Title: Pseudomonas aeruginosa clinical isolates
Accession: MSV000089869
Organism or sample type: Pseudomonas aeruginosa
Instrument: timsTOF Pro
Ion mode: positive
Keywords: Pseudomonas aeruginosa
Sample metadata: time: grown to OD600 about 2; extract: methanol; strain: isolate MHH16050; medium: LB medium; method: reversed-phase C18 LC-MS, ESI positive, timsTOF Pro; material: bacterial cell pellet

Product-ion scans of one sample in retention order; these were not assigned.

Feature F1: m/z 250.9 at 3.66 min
56.8 = 5, 68.7 = 6, 69.7 = 5, 81.6 = 9, 82.6 = 14, 83.6 = 16, 86.6 = 28, 93.5 = 14, 95.5 = 5, 110.4 = 100, 111.4 = 5, 138.2 = 7, 166.0 = 20, 178.0 = 23, 222.9 = 21, 232.9 = 4, 250.9 = 49

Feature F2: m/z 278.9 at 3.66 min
51.8 = 5, 56.8 = 23, 57.8 = 5, 61.8 = 8, 75.6 = 5, 84.6 = 100, 86.6 = 6, 87.5 = 4, 102.4 = 11, 104.4 = 56, 105.4 = 6, 120.3 = 14, 130.2 = 6, 131.2 = 7, 133.2 = 24, 134.2 = 5, 150.1 = 34, 151.1 = 4, 154.0 = 5, 168.0 = 7, 170.0 = 8, 215.8 = 6

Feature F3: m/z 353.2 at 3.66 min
120.3 = 25, 166.0 = 12, 185.0 = 4, 187.9 = 100, 188.9 = 6

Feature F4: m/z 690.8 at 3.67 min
91.5 = 9, 107.4 = 8, 120.3 = 67, 144.1 = 12, 162.0 = 7, 166.0 = 8, 169.0 = 6, 174.9 = 6, 175.0 = 6, 187.9 = 16, 188.9 = 6, 189.9 = 47, 190.9 = 12, 193.9 = 8, 206.9 = 13, 207.8 = 17, 224.8 = 9, 225.8 = 9, 231.8 = 9, 235.8 = 8, 243.8 = 8, 250.9 = 7, 259.8 = 7, 274.9 = 10, 291.9 = 6, 310.0 = 11, 319.0 = 14, 346.2 = 6, 353.2 = 17, 354.2 = 6, 355.2 = 14, 371.4 = 7, 475.5 = 14, 522.3 = 100, 523.3 = 41, 673.3 = 7

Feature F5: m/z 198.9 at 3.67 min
56.8 = 10, 57.8 = 8, 58.8 = 12, 70.7 = 100, 74.7 = 10, 86.6 = 9, 86.6 = 9, 91.4 = 14, 97.5 = 13, 97.5 = 9, 102.4 = 8, 114.3 = 8, 117.2 = 15, 120.3 = 8, 125.3 = 22, 135.2 = 9, 140.1 = 7, 153.1 = 97, 181.0 = 49, 198.9 = 11

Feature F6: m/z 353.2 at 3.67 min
70.7 = 6, 77.6 = 5, 99.4 = 7, 104.4 = 4, 110.4 = 8, 110.4 = 8, 120.3 = 30, 120.3 = 7, 149.1 = 5, 166.0 = 31, 169.0 = 10, 187.9 = 100, 188.9 = 7, 188.9 = 6, 214.9 = 10, 253.8 = 7, 353.2 = 6

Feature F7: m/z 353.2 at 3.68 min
86.6 = 5, 103.4 = 10, 119.3 = 4, 120.3 = 6, 120.3 = 26, 166.0 = 11, 187.9 = 100, 188.9 = 9

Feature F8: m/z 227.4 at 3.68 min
45.9 = 5, 56.8 = 7, 57.8 = 5, 57.8 = 7, 69.7 = 6, 69.7 = 12, 70.7 = 100, 71.7 = 6, 73.7 = 6, 83.6 = 9, 84.6 = 19, 85.6 = 5, 86.6 = 10, 86.6 = 5, 88.6 = 6, 91.5 = 5, 110.4 = 10, 145.1 = 5, 154.1 = 10

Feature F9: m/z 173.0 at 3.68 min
51.8 = 10, 59.8 = 10, 77.6 = 7, 85.5 = 9, 91.5 = 7, 100.4 = 8, 103.4 = 13, 104.4 = 9, 104.9 = 8, 127.2 = 7, 130.2 = 6, 131.2 = 6, 132.2 = 8, 140.1 = 4, 141.1 = 6, 144.1 = 7, 144.2 = 7, 173.0 = 100

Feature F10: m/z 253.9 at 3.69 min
70.7 = 31, 71.7 = 4, 98.5 = 15, 122.3 = 6, 125.3 = 11, 167.1 = 11, 194.0 = 11, 194.9 = 100, 195.9 = 18, 253.9 = 30

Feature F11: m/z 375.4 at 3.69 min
60.8 = 13, 70.7 = 14, 84.6 = 28, 84.6 = 9, 86.6 = 100, 89.5 = 14, 93.5 = 15, 94.5 = 20, 105.4 = 11, 118.3 = 16, 120.3 = 64, 125.3 = 10, 129.3 = 10, 130.2 = 10, 131.3 = 21, 134.2 = 15, 150.1 = 12, 157.0 = 11, 157.1 = 10, 166.0 = 48, 181.9 = 12, 183.0 = 12, 184.9 = 12, 184.9 = 12, 191.9 = 10, 198.9 = 9, 199.0 = 9, 205.9 = 12, 210.9 = 13, 211.8 = 13, 211.9 = 9, 211.9 = 9, 214.9 = 12, 242.9 = 11, 243.8 = 11, 244.8 = 15

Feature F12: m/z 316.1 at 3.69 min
70.7 = 12, 70.7 = 100, 82.6 = 8, 84.6 = 14, 86.6 = 10, 97.5 = 8, 100.5 = 6, 106.4 = 10, 107.4 = 10, 110.4 = 10, 113.4 = 6, 120.3 = 19, 129.3 = 7, 130.2 = 10, 133.2 = 9, 143.2 = 10, 148.1 = 7, 156.1 = 8, 166.0 = 10, 167.0 = 8, 171.0 = 8, 171.0 = 5, 183.0 = 27, 197.9 = 5, 216.9 = 6, 281.9 = 6, 316.0 = 4, 316.1 = 7, 316.1 = 7

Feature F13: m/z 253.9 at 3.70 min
70.7 = 27, 98.5 = 12, 125.3 = 11, 167.1 = 8, 194.0 = 9, 194.9 = 100, 195.9 = 11, 236.9 = 4, 253.9 = 35

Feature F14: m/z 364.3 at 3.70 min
70.7 = 19, 79.6 = 6, 84.6 = 6, 103.4 = 11, 110.4 = 16, 120.3 = 100, 121.3 = 9, 156.1 = 8, 166.0 = 63, 167.0 = 6, 181.0 = 9, 198.9 = 14

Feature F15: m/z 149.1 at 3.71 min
51.8 = 6, 56.8 = 7, 65.7 = 5, 75.6 = 4, 77.6 = 12, 79.6 = 39, 91.5 = 9, 93.5 = 24, 103.4 = 100, 104.4 = 9, 105.4 = 6, 105.4 = 7, 107.4 = 25, 121.3 = 6, 131.2 = 11

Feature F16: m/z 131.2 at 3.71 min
51.8 = 10, 77.6 = 30, 86.6 = 9, 102.4 = 5, 103.4 = 100, 105.4 = 14

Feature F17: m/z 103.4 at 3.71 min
50.8 = 13, 51.8 = 34, 53.8 = 4, 77.6 = 100, 78.6 = 10, 95.5 = 14, 103.4 = 91

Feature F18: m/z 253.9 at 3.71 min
70.7 = 32, 98.5 = 12, 125.3 = 8, 167.1 = 10, 194.0 = 8, 194.9 = 100, 195.9 = 5, 236.9 = 4, 253.9 = 25

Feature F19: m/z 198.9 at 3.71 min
56.8 = 19, 57.8 = 5, 70.7 = 100, 71.7 = 8, 74.7 = 13, 84.6 = 6, 97.5 = 10, 122.3 = 4, 125.3 = 18, 153.1 = 43, 157.1 = 5, 181.0 = 18, 182.0 = 5

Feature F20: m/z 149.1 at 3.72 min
51.8 = 8, 65.7 = 5, 77.6 = 30, 79.6 = 19, 91.5 = 12, 93.5 = 35, 96.9 = 4, 103.4 = 100, 104.4 = 4, 105.4 = 14, 107.4 = 47, 108.4 = 6, 120.3 = 6, 121.3 = 12, 131.2 = 7, 149.1 = 12

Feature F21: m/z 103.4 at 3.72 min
50.8 = 9, 51.8 = 28, 53.8 = 8, 77.6 = 100, 95.5 = 7, 103.4 = 84

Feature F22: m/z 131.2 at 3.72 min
61.7 = 5, 69.7 = 5, 77.6 = 23, 79.6 = 4, 86.6 = 13, 103.4 = 100, 105.4 = 19

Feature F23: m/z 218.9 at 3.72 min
60.8 = 100, 86.6 = 62, 132.3 = 40, 173.0 = 5, 201.9 = 4

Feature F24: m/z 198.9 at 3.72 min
55.8 = 6, 56.8 = 13, 70.7 = 100, 73.7 = 4, 74.7 = 5, 82.6 = 4, 84.6 = 4, 97.5 = 5, 125.3 = 25, 130.2 = 5, 136.2 = 5, 139.1 = 4, 153.1 = 5, 153.1 = 73, 154.1 = 6, 157.0 = 4, 181.0 = 12, 198.9 = 5

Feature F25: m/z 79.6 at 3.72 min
46.8 = 5, 47.8 = 7, 48.8 = 6, 49.8 = 8, 50.8 = 4, 51.8 = 7, 61.8 = 11, 64.7 = 100, 77.6 = 29, 79.6 = 5, 79.6 = 36, 79.6 = 9

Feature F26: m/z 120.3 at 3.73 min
51.8 = 8, 65.7 = 5, 77.6 = 23, 91.5 = 15, 93.5 = 16, 103.4 = 96, 104.4 = 7, 105.4 = 9, 120.3 = 100

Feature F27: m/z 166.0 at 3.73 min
77.6 = 28, 79.6 = 6, 91.5 = 12, 93.5 = 4, 103.4 = 36, 105.4 = 11, 107.4 = 5, 120.3 = 100, 121.3 = 13

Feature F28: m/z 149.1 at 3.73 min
65.7 = 9, 78.6 = 8, 79.2 = 13, 79.6 = 13, 88.5 = 8, 91.5 = 9, 91.5 = 34, 93.5 = 47, 94.5 = 8, 95.5 = 10, 103.4 = 100, 105.4 = 37, 107.4 = 13, 108.4 = 9, 120.3 = 6, 121.3 = 8

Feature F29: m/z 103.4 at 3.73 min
50.8 = 4, 51.8 = 24, 77.6 = 73, 78.6 = 6, 95.5 = 11, 103.4 = 100

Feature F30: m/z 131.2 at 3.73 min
51.8 = 11, 77.6 = 20, 84.0 = 4, 86.6 = 27, 103.4 = 100, 104.4 = 14, 105.4 = 26

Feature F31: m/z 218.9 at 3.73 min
60.8 = 100, 61.8 = 6, 86.6 = 81, 87.6 = 5, 87.6 = 4, 132.3 = 37, 173.0 = 12, 173.5 = 5

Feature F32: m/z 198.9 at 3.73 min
69.7 = 5, 70.5 = 4, 70.7 = 100, 71.7 = 11, 74.7 = 5, 125.3 = 20, 153.1 = 61, 181.0 = 13, 198.9 = 15

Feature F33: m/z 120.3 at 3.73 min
51.8 = 6, 77.6 = 17, 91.5 = 14, 93.5 = 16, 103.4 = 89, 104.4 = 5, 105.4 = 7, 120.3 = 100

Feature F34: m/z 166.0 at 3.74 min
77.6 = 28, 79.6 = 5, 91.5 = 10, 103.4 = 35, 105.4 = 10, 107.4 = 5, 120.3 = 100, 121.3 = 12

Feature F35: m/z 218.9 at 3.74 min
60.8 = 100, 86.6 = 51, 128.3 = 5, 132.3 = 23, 146.1 = 5, 173.0 = 4, 183.9 = 5

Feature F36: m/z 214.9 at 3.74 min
55.8 = 25, 56.8 = 7, 57.8 = 5, 70.7 = 53, 72.7 = 100, 116.3 = 70, 117.3 = 8

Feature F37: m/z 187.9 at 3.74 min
54.8 = 18, 66.7 = 13, 72.7 = 12, 77.6 = 20, 86.6 = 18, 87.6 = 16, 89.5 = 12, 90.5 = 12, 91.5 = 16, 106.4 = 12, 115.3 = 23, 117.3 = 23, 118.3 = 18, 119.2 = 13, 126.2 = 12, 131.2 = 11, 154.1 = 10, 157.1 = 7, 169.0 = 18, 171.0 = 15, 171.0 = 100, 187.9 = 33

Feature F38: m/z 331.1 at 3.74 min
103.4 = 17, 120.3 = 100, 121.3 = 7, 166.0 = 49, 167.0 = 5

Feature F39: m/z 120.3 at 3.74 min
51.8 = 5, 77.6 = 17, 91.5 = 15, 93.5 = 15, 103.4 = 96, 104.4 = 6, 105.4 = 7, 120.3 = 100

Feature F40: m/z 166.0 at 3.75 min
77.6 = 26, 79.6 = 6, 91.5 = 10, 103.4 = 31, 105.4 = 10, 107.4 = 5, 120.3 = 100, 121.3 = 10
